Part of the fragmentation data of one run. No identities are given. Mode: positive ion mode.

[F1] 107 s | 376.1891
- weak, up to 15%: 193.119	376.189
- strong, over 15%: 70.067	126.060	135.095	153.102	181.100	229.156	231.114	239.140	267.132	294.173	312.190	313.176

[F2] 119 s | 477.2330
- weak, up to 15%: 136.077	150.058	217.126	233.124	237.120	249.091	312.186	378.124
- strong, over 15%: 151.062	157.097	168.065	214.050	229.152	230.158

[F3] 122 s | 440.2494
- weak, up to 15%: 230.117	267.137
- strong, over 15%: 70.067	167.082	183.148	184.109	195.074	196.059	211.143	212.102	213.093	229.155	244.158	327.169

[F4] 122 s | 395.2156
- weak, up to 15%: 152.052	345.169	363.172
- strong, over 15%: 70.063	110.072	155.094	169.088	217.117	221.096	247.108	249.100	266.126	314.163	346.150

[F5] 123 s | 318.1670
- weak, up to 15%: 130.071	181.099
- strong, over 15%: 84.077	120.078	125.073	153.102	203.119	226.157	227.119	228.118	244.164	255.114	300.170	301.165

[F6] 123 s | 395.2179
- weak, up to 15%: 70.064	111.074	276.169	314.176	321.190
- strong, over 15%: 110.071	155.093	217.118	245.117	248.115	249.099	266.124	345.170	363.184

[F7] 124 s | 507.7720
- strong, over 15%: 110.073	155.093	191.085	217.118	243.111	266.127	272.143	314.170	345.176	346.155	363.175	473.229	474.217	491.235

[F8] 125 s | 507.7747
- weak, up to 15%: 155.093	208.106
- strong, over 15%: 110.072	181.097	191.080	217.119	266.124	314.171	345.167	346.152	363.179	473.228	474.211	491.233

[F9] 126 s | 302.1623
- strong, over 15%: 70.063	130.053	136.076	137.081	143.112	147.077	169.133	170.134	197.125	227.100	228.096	233.127	234.132	244.125

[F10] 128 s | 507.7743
- strong, over 15%: 110.071	209.090	217.117	235.119	237.118	266.122	302.161	314.170	345.166	346.152	363.177	473.228	474.212	491.237

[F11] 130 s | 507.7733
- strong, over 15%: 191.076	199.143	213.122	217.117	226.122	235.122	245.118	249.103	266.127	267.123	314.174	345.166	363.180	474.206

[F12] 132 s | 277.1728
- weak, up to 15%: 130.054
- strong, over 15%: 70.066	72.082	84.042	86.095	98.060	110.070	169.055	169.134	183.150	184.155	194.124	211.140	244.128

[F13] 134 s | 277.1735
- strong, over 15%: 70.064	71.065	86.097	98.059	126.052	130.050	137.067	169.133	183.147	197.122	211.144	227.102	244.125	264.207

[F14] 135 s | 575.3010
- weak, up to 15%: 211.145	246.133	314.124	326.206
- strong, over 15%: 120.081	216.094	217.131	218.131	226.123	234.106	245.129	331.161	428.212	429.216

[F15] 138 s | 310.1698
- weak, up to 15%: 103.058	129.099	131.068	226.157
- strong, over 15%: 70.061	84.080	104.053	120.083	147.112	207.065	217.133	244.165	300.169	301.183

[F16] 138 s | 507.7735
- strong, over 15%: 101.068	155.087	159.096	201.133	217.118	237.121	266.121	272.130	314.171	328.153	328.683	346.150	363.175	474.209

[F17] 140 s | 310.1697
- weak, up to 15%: 181.126	209.131	218.136	245.163
- strong, over 15%: 70.066	84.081	104.051	120.081	130.085	147.112	217.131	226.153	244.167	300.170

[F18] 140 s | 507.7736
- strong, over 15%: 70.066	217.117	227.109	237.114	254.124	266.124	314.169	328.176	345.167	347.154	363.186	392.157	473.216	474.207

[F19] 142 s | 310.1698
- weak, up to 15%: 104.053	131.089	181.101	218.135	226.150	300.169
- strong, over 15%: 70.064	84.080	120.080	129.099	130.084	147.112	217.133	244.166

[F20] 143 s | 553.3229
- weak, up to 15%: 147.077	195.077	197.129	325.191	326.176	440.256
- strong, over 15%: 183.148	211.145	212.104	229.154	230.116	244.128	309.148	343.200

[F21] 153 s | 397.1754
- strong, over 15%: 86.094	244.057	249.111	250.047	259.100	268.061	274.110	286.068	296.054	297.119	338.137	365.138	381.152	382.131

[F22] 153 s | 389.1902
- weak, up to 15%: 155.049	205.079	229.150	263.125	347.168
- strong, over 15%: 212.090	252.090	271.125	272.131	300.139	333.150	345.668	346.166	349.149

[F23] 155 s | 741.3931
- strong, over 15%: 155.085	183.149	217.137	227.110	229.143	230.116	245.138	337.224	358.211	365.220	484.288	486.289	512.286	594.332

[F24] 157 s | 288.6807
- weak, up to 15%: 155.085	181.027	224.156	233.007
- strong, over 15%: 95.058	110.071	111.076	116.073	170.012	178.134	193.127	223.154	234.123	251.150

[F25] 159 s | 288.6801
- weak, up to 15%: 93.045	95.056	111.076	116.071	166.070	179.135	183.148	206.129	224.160	233.137	251.155
- strong, over 15%: 110.072	178.134	223.155

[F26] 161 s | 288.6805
- weak, up to 15%: 83.061	86.095	95.056	111.069	116.069	138.062	179.136	206.127	224.155	251.150
- strong, over 15%: 70.065	110.072	178.134	223.152

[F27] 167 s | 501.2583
- weak, up to 15%: 184.068	190.101	214.059	252.131	269.159	270.125	407.191
- strong, over 15%: 70.062	155.078	213.086	230.110	233.127	240.175	337.220

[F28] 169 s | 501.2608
- weak, up to 15%: 261.122	301.188
- strong, over 15%: 70.065	155.081	183.146	213.087	217.134	229.099	230.112	233.129	245.127	252.136	337.221	365.218

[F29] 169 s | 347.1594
- strong, over 15%: 91.057	119.050	136.076	259.127	262.122	267.112	271.128	272.134	276.115	300.137	301.143	310.149	319.149	333.151

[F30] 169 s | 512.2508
- weak, up to 15%: 183.154	218.142	245.129	268.128	359.204	381.680	430.201
- strong, over 15%: 120.082	136.075	217.135	233.129	261.125	394.186	502.265

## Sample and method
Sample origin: Pseudomonas aeruginosa
Instrument: microTOF LC
Preparation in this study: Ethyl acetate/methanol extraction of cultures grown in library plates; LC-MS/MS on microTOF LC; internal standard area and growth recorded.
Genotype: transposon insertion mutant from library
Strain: PA14
Extract: ethyl acetate/methanol
Study: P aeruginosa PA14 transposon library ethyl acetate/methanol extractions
